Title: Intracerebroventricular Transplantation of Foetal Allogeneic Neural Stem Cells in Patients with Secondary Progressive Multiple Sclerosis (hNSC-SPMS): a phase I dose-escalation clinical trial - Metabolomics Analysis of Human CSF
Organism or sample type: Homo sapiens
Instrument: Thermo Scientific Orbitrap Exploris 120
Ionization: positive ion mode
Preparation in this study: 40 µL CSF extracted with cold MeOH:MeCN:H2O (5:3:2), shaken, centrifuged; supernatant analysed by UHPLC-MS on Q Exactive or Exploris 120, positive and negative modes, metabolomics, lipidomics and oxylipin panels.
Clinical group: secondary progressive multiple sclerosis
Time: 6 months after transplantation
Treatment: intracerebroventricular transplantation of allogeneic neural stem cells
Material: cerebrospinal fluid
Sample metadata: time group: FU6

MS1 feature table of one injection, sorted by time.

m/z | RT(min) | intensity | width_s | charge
334.9150 | 0.63 | 2.8e5 | 1 | -
250.9499 | 0.63 | 2.8e5 | 1 | -
472.9105 | 0.63 | 2.6e5 | 1 | -
456.9092 | 0.63 | 2.2e5 | 1 | -
266.9275 | 0.63 | 2.2e5 | 1 | -
426.9174 | 0.63 | 2.1e5 | 1 | -
358.9299 | 0.63 | 2.0e5 | 1 | -
606.8645 | 0.63 | 1.9e5 | 2 | -
293.9740 | 0.63 | 1.1e5 | 1 | -
290.9424 | 0.63 | 1.1e5 | 1 | -
658.8746 | 0.63 | 7.0e5 | 2 | 1
205.9578 | 0.63 | 4.2e5 | 2 | -
402.9025 | 0.63 | 3.0e5 | 2 | -
177.9961 | 0.63 | 2.6e5 | 2 | -
681.3703 | 0.63 | 2.2e5 | 1 | -
470.8899 | 0.63 | 2.1e5 | 2 | -
727.8636 | 0.63 | 2.1e5 | 2 | -
749.3574 | 0.63 | 2.0e5 | 1 | -
646.8758 | 0.63 | 2.0e5 | 1 | -
538.8775 | 0.63 | 1.9e5 | 2 | -
795.8514 | 0.63 | 1.8e5 | 2 | -
674.8520 | 0.63 | 1.8e5 | 2 | -
728.8609 | 0.63 | 1.7e5 | 1 | -
796.8483 | 0.63 | 1.6e5 | 1 | -
810.8266 | 0.63 | 1.5e5 | 1 | -
742.8399 | 0.63 | 1.5e5 | 2 | -
863.8384 | 0.63 | 1.4e5 | 2 | -
562.8923 | 0.63 | 1.3e5 | 1 | -
304.8946 | 0.63 | 1.2e5 | 2 | -
782.8506 | 0.64 | 4.4e5 | 2 | 2
714.8633 | 0.64 | 4.3e5 | 2 | 2
850.8378 | 0.64 | 3.2e5 | 1 | 1
152.9472 | 0.64 | 3.2e5 | 2 | -
918.8251 | 0.64 | 2.6e5 | 1 | 2
817.3457 | 0.64 | 2.3e5 | 1 | -
688.8578 | 0.64 | 2.1e5 | 1 | -
756.8448 | 0.64 | 2.1e5 | 1 | -
885.3330 | 0.64 | 2.0e5 | 1 | -
734.8486 | 0.64 | 1.6e5 | 1 | -
654.8650 | 0.64 | 1.5e5 | 1 | -
954.8201 | 0.64 | 1.4e5 | 1 | -
960.8078 | 0.64 | 1.2e5 | 1 | -
859.8286 | 0.64 | 1.1e5 | 1 | -
325.2350 | 0.64 | 8.0e4 | 1 | -
658.3743 | 0.64 | 4.5e5 | 1 | -
365.1935 | 0.64 | 4.0e5 | 4 | -
900.8089 | 0.64 | 3.1e5 | 2 | -
146.1652 | 0.64 | 2.9e5 | 2 | -
790.8387 | 0.64 | 2.6e5 | 1 | -
298.1874 | 0.64 | 2.4e5 | 2 | -
589.8854 | 0.64 | 2.3e5 | 1 | -
624.3802 | 0.64 | 2.1e5 | 1 | 2
824.8320 | 0.64 | 2.1e5 | 2 | -
971.8037 | 0.64 | 2.0e5 | 1 | -
926.8141 | 0.64 | 1.8e5 | 1 | -
156.0421 | 0.64 | 1.6e5 | 5 | -
259.0641 | 0.64 | 1.1e5 | 2 | -
319.2243 | 0.64 | 1.1e5 | 2 | -
187.0576 | 0.64 | 7.5e4 | 1 | -
760.3553 | 0.65 | 6.4e5 | 2 | 2
963.8163 | 0.65 | 6.3e5 | 2 | 1
794.3488 | 0.65 | 6.2e5 | 2 | 2
828.3428 | 0.65 | 5.9e5 | 1 | 2
696.8466 | 0.65 | 5.4e5 | 2 | -
764.8338 | 0.65 | 5.2e5 | 1 | -
862.3366 | 0.65 | 4.4e5 | 1 | 2
930.3240 | 0.65 | 4.3e5 | 1 | 2
896.3307 | 0.65 | 4.1e5 | 1 | 2
381.2977 | 0.65 | 3.4e5 | 3 | -
964.3173 | 0.65 | 3.1e5 | 1 | 2
711.3523 | 0.65 | 2.9e5 | 1 | -
597.8739 | 0.65 | 2.8e5 | 1 | -
169.0947 | 0.65 | 2.7e5 | 2 | -
700.3560 | 0.65 | 1.5e5 | 1 | 2
474.9402 | 0.65 | 1.4e5 | 1 | -
383.2041 | 0.65 | 1.3e5 | 3 | -
775.8295 | 0.65 | 1.3e5 | 1 | -
122.0578 | 0.65 | 1.0e5 | 1 | -
263.0562 | 0.65 | 8.9e4 | 1 | -
878.8142 | 0.65 | 8.4e4 | 1 | -
492.8844 | 0.65 | 7.4e5 | 2 | -
880.8190 | 0.65 | 6.9e5 | 1 | -
941.3217 | 0.65 | 6.8e5 | 1 | -
270.9778 | 0.65 | 6.8e5 | 2 | -
631.8677 | 0.65 | 6.4e5 | 1 | -
914.8130 | 0.65 | 6.4e5 | 1 | -
628.8591 | 0.65 | 6.3e5 | 2 | -
903.8168 | 0.65 | 5.9e5 | 1 | 1
601.3844 | 0.65 | 5.8e5 | 1 | 2
835.8292 | 0.65 | 4.9e5 | 1 | -
869.8234 | 0.65 | 4.8e5 | 1 | -
293.2087 | 0.65 | 4.7e5 | 4 | -
832.8215 | 0.65 | 4.4e5 | 2 | -
937.8098 | 0.65 | 3.5e5 | 1 | -
608.8693 | 0.65 | 3.5e5 | 1 | -
948.8067 | 0.65 | 3.4e5 | 1 | -
779.3400 | 0.65 | 3.3e5 | 1 | 2
922.8007 | 0.65 | 3.3e5 | 1 | -
321.2401 | 0.65 | 2.6e5 | 3 | -
734.3498 | 0.65 | 2.4e5 | 1 | -
